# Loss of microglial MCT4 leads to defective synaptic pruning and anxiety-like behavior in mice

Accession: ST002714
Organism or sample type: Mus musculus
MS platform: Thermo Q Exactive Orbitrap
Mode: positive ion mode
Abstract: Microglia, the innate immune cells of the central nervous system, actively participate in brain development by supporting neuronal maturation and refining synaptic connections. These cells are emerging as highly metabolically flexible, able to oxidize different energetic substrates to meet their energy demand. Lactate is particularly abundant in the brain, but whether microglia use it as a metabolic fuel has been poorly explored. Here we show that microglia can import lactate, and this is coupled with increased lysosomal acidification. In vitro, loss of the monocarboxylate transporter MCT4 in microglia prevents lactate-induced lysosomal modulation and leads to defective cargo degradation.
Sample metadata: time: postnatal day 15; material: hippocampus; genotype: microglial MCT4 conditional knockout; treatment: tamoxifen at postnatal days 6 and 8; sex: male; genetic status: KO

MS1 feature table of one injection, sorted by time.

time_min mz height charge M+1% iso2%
2.56 84.508 6.1e4 - - -
2.56 785.588 4.1e4 - - -
2.56 707.542 3.0e4 - - -
2.56 242.248 2.3e4 1 15 -
2.56 81.393 2.1e4 - - -
2.56 832.585 1.9e4 1 56 -
2.56 731.607 1.6e4 - - -
2.56 757.558 9.1e3 - - -
2.56 89.841 8.3e3 - - -
2.56 84.284 8.2e3 - - -
2.56 747.610 8.0e3 - - -
2.56 87.399 6.2e3 - - -
2.56 81.617 4.8e3 - - -
2.56 878.570 4.7e3 - - -
2.56 89.953 4.1e3 - - -
2.56 643.588 3.8e3 1 40 -
2.56 761.661 3.6e3 - - -
2.56 449.346 3.4e3 - - -
2.56 336.327 3.3e3 - - -
2.56 87.174 3.1e3 - - -
2.56 850.559 3.1e3 - - -
2.56 760.677 3.0e3 - - -
2.56 858.600 2.7e3 - - -
2.56 354.286 2.4e3 - - -
2.56 420.764 2.2e3 - - -
2.56 814.540 2.0e3 - - -
2.56 755.575 2.0e3 - - -
2.56 610.336 1.9e3 - - -
2.56 864.646 1.9e3 - - -
2.56 372.348 1.9e3 - - -
2.56 796.620 1.9e3 - - -
2.56 886.633 1.8e3 - - -
2.56 862.631 1.8e3 - - -
2.56 195.640 1.8e3 - - -
2.56 87.286 1.7e3 - - -
2.57 380.337 6.3e3 - - -
2.57 428.772 2.4e3 - - -
2.58 110.020 1.0e5 - - -
2.58 69.045 5.5e4 - - -
2.58 86.096 1.3e4 - - -
2.58 397.347 1.1e4 1 35 -
2.58 319.285 9.4e3 - - -
2.58 118.123 4.8e3 - - -
2.58 144.988 3.2e3 - - -
2.58 433.266 3.0e3 - - -
2.58 415.357 2.7e3 - - -
2.58 78.503 2.7e3 - - -
2.58 130.087 2.4e3 - - -
2.58 94.065 2.4e3 - - -
2.58 87.510 2.3e3 - - -
2.58 728.522 1.9e3 - - -
2.58 221.994 1.7e3 - - -
2.58 744.495 1.7e3 - - -
2.59 104.107 5.5e4 - - -
2.59 305.248 3.1e4 - - -
2.59 73.029 9.1e3 - - -
2.59 89.507 8.2e3 - - -
2.59 84.067 2.7e3 - - -
2.59 101.075 2.6e3 - - -
2.59 90.055 1.9e3 - - -
2.60 228.233 5.9e3 - - -
2.60 836.546 3.5e3 - - -
2.61 131.035 3.9e3 - - -
2.61 394.242 3.3e3 - - -
2.61 213.983 3.3e3 - - -
2.62 704.580 2.4e3 - - -
2.62 381.316 1.7e3 - - -
2.63 256.264 2.4e4 - - -
2.63 110.522 9.6e3 - - -
2.63 207.018 3.5e3 - - -
2.63 773.529 2.5e3 - - -
2.63 788.046 2.5e3 - - -
2.63 815.635 2.4e3 - - -
2.63 134.045 1.9e3 - - -
2.63 333.300 1.8e3 - - -
2.64 268.264 7.3e4 - - -
2.64 111.020 1.8e4 - - -
2.64 87.399 5.5e3 - - -
2.64 178.991 3.7e3 - - -
2.64 87.510 3.1e3 - - -
2.64 129.536 2.5e3 - - -
2.64 120.026 2.3e3 - - -
2.64 414.254 1.9e3 - - -
2.65 502.293 7.1e4 1 31 5
2.65 342.337 1.9e4 - - -
2.65 118.086 9.5e3 - - -
2.65 780.552 7.3e3 - - -
2.65 800.546 6.0e3 - - -
2.65 217.105 5.2e3 - - -
2.65 144.976 5.1e3 - - -
2.65 290.848 4.0e3 - - -
2.65 89.953 3.3e3 - - -
2.65 410.849 3.1e3 - - -
2.65 302.306 2.5e3 - - -
2.65 843.570 2.3e3 - - -
2.65 524.275 2.3e3 - - -
2.65 233.079 2.2e3 - - -
2.65 227.010 2.2e3 - - -
2.65 152.057 2.2e3 - - -
2.65 795.610 2.0e3 - - -
